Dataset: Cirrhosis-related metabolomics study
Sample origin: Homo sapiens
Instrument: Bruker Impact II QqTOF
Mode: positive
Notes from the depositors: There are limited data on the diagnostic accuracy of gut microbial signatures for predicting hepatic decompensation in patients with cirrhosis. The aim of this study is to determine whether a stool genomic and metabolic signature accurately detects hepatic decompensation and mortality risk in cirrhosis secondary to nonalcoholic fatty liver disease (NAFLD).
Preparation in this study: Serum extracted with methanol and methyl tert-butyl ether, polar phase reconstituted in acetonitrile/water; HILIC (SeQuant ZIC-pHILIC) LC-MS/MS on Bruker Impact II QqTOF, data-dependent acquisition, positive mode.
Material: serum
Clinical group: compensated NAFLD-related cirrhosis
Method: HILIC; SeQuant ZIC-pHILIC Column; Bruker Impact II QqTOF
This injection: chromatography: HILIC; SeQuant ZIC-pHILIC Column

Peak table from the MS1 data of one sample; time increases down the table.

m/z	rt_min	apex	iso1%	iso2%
136.022	8.71	9.0e2	-	-
117.055	8.71	6.5e2	-	-
110.071	8.75	1.6e3	-	-
114.128	8.75	7.5e2	-	-
69.045	8.78	1.3e3	-	-
88.039	8.82	9.7e2	-	-
228.195	8.82	8.6e2	-	-
509.378	8.82	4.3e2	-	-
483.360	8.87	8.4e2	-	-
624.327	8.87	7.8e2	-	-
172.097	8.87	5.5e2	-	-
238.091	8.87	5.3e2	-	-
600.329	8.92	1.5e3	-	-
409.171	8.92	1.5e3	-	-
222.097	8.92	1.5e3	-	-
602.343	8.92	1.4e3	-	-
338.135	8.92	1.2e3	-	-
188.069	8.92	1.2e3	-	-
244.094	8.92	1.1e3	-	-
121.065	8.92	9.2e2	-	-
204.087	8.92	8.8e2	-	-
119.073	8.92	8.7e2	-	-
146.118	8.97	5.5e2	-	-
100.112	8.97	5.4e2	-	-
606.293	9.02	6.7e2	-	-
174.113	9.07	2.3e3	-	-
550.315	9.07	1.8e3	-	-
552.327	9.07	1.5e3	-	-
423.186	9.07	9.2e2	-	-
188.091	9.07	5.6e2	-	-
155.010	9.12	1.6e3	-	-
480.344	9.12	6.8e2	-	-
221.092	9.17	8.8e2	-	-
523.352	9.17	8.2e2	-	-
200.128	9.22	2.0e3	-	-
282.099	9.22	7.9e2	-	-
590.349	9.22	7.1e2	-	-
458.350	9.22	4.3e2	-	-
217.097	9.27	1.9e3	-	-
181.071	9.27	1.4e3	-	-
761.585	9.27	1.4e3	32	-
534.198	9.27	1.2e3	-	-
343.191	9.27	9.7e2	-	-
560.298	9.27	9.6e2	-	-
341.172	9.27	8.0e2	-	-
346.149	9.27	7.5e2	-	-
456.331	9.27	5.3e2	-	-
502.230	9.32	2.0e3	-	-
784.580	9.32	1.9e3	-	-
566.346	9.32	1.7e3	40	-
782.570	9.32	1.2e3	76	-
577.205	9.32	1.0e3	-	-
94.065	9.36	1.9e3	-	-
701.561	9.36	1.4e3	73	-
215.138	9.36	1.1e3	-	-
163.083	9.36	7.5e2	-	-
811.666	9.36	7.4e2	-	-
689.557	9.36	5.3e2	-	-
296.118	9.36	3.5e2	-	-
225.091	9.41	1.8e3	-	-
729.590	9.41	1.2e3	-	-
731.607	9.41	1.1e3	59	-
675.541	9.41	1.0e3	-	-
810.604	9.41	9.2e2	-	-
424.342	9.41	8.8e2	-	-
294.154	9.41	8.2e2	-	-
510.354	9.41	6.3e2	-	-
808.583	9.41	5.6e2	-	-
426.356	9.46	1.2e3	-	-
154.053	9.46	9.4e2	-	-
400.342	9.46	8.2e2	-	-
227.080	9.51	1.3e3	-	-
97.028	9.56	2.2e3	-	-
143.117	9.56	2.1e3	-	-
69.033	9.56	8.1e2	-	-
99.044	9.56	7.4e2	-	-
144.065	9.62	1.6e3	-	-
109.028	9.62	1.4e3	-	-
86.060	9.66	2.0e3	-	-
133.069	9.69	2.2e3	-	-
154.058	9.72	2.3e3	-	-
230.096	9.73	1.3e3	-	-
300.279	9.73	1.2e3	-	-
88.039	9.77	1.5e3	-	-
152.037	9.82	2.1e3	-	-
204.123	9.82	1.5e3	-	-
123.080	9.82	1.2e3	-	-
74.023	9.82	8.5e2	-	-
759.570	9.82	4.0e2	-	-
146.092	9.87	2.3e3	-	-
103.039	9.87	1.0e3	-	-
146.053	9.87	9.6e2	-	-
760.586	9.92	7.1e2	-	-
117.054	9.92	6.1e2	-	-
191.103	9.97	8.4e2	-	-
1000.225	9.97	5.7e2	-	-
115.087	10.02	1.1e3	-	-
156.078	10.02	5.2e2	-	-
131.118	10.06	1.5e3	-	-
190.119	10.06	1.4e3	-	-
203.113	10.06	1.3e3	-	-
157.170	10.06	5.6e2	-	-
159.050	10.11	1.2e3	-	-
203.076	10.11	9.0e2	-	-
221.086	10.11	5.4e2	-	-
201.096	10.11	5.3e2	-	-
151.047	10.15	1.1e3	-	-
120.102	10.15	1.0e3	-	-
762.248	10.15	5.6e2	-	-
247.209	10.15	5.6e2	-	-
123.055	10.15	4.4e2	-	-
315.127	10.17	2.2e3	-	-
119.090	10.17	4.7e2	-	-
552.061	10.28	2.2e3	-	-
446.055	10.28	2.0e3	-	-
821.066	10.28	1.6e3	65	-
315.232	10.28	1.5e3	-	-
654.070	10.28	1.3e3	-	-
873.072	10.28	1.2e3	-	-
607.561	10.28	1.1e3	-	-
737.570	10.28	1.0e3	-	-
765.066	10.28	9.5e2	-	-
605.558	10.28	8.5e2	-	-
908.074	10.28	8.4e2	-	-
910.075	10.28	7.8e2	-	-
554.058	10.33	2.1e3	51	44
739.568	10.33	2.1e3	-	-
740.566	10.33	2.0e3	-	-
611.057	10.33	2.0e3	-	-
311.200	10.33	1.9e3	-	-
166.086	10.33	1.8e3	-	-
256.103	10.33	1.8e3	-	-
820.070	10.33	1.6e3	-	-
448.051	10.33	1.6e3	-	-
553.059	10.33	1.6e3	-	-
151.071	10.33	1.5e3	-	-
741.565	10.33	1.5e3	-	-
445.055	10.33	1.4e3	-	-
819.071	10.33	1.4e3	-	-
338.051	10.33	1.4e3	-	-
742.561	10.33	1.3e3	56	-
340.048	10.33	1.2e3	-	-
147.022	10.33	1.2e3	-	-
161.026	10.33	1.1e3	-	-
908.739	10.33	1.0e3	-	-
666.053	10.33	1.0e3	-	-
495.065	10.33	9.6e2	-	-
181.037	10.33	9.5e2	-	-
769.061	10.33	9.3e2	-	-
910.734	10.33	8.4e2	-	-
789.573	10.33	8.1e2	-	-
871.069	10.33	7.6e2	-	-
161.092	10.33	5.7e2	-	-
824.061	10.33	4.6e2	-	-
790.575	10.38	1.5e3	-	-
550.064	10.38	1.2e3	-	-
874.075	10.38	1.2e3	71	-
127.038	10.38	1.0e3	-	-
768.066	10.38	9.7e2	-	-
909.409	10.38	8.5e2	-	-
71.037	10.38	8.0e2	-	-
442.060	10.38	7.7e2	-	-
730.071	10.38	7.3e2	-	-
336.052	10.38	7.0e2	-	-
907.415	10.38	6.3e2	-	-
115.039	10.43	2.1e3	-	-
93.066	10.43	1.7e3	-	-
551.061	10.43	1.1e3	-	-
601.070	10.43	9.7e2	-	-
106.086	10.43	7.9e2	-	-
114.055	10.48	1.6e3	-	-
70.065	10.48	1.5e3	-	-
158.093	10.48	1.0e3	-	-
128.071	10.48	5.8e2	-	-
175.071	10.48	4.3e2	-	-
155.043	10.53	7.1e2	-	-
162.076	10.58	2.3e3	-	-
85.028	10.58	1.2e3	-	-
496.340	10.58	8.9e2	-	-
144.065	10.63	7.7e2	-	-
270.146	10.63	5.3e2	-	-
312.111	10.68	1.3e3	-	-
171.096	10.68	1.0e3	-	-
278.122	10.68	8.6e2	-	-
367.149	10.68	7.3e2	-	-
117.113	10.73	2.2e3	-	-
263.085	10.78	1.8e3	-	-
74.024	10.82	2.2e3	-	-
218.124	10.83	7.4e2	-	-
178.008	10.86	1.0e3	-	-
213.047	10.86	8.6e2	-	-
291.118	10.86	4.9e2	-	-
191.065	10.87	2.2e3	-	-
169.145	10.87	3.6e2	-	-
235.096	10.88	1.1e3	-	-
616.178	10.88	7.7e2	-	-
176.066	10.92	1.3e3	-	-
338.191	10.94	7.0e2	-	-
383.117	10.95	2.1e3	-	-
175.119	10.95	6.8e2	-	-
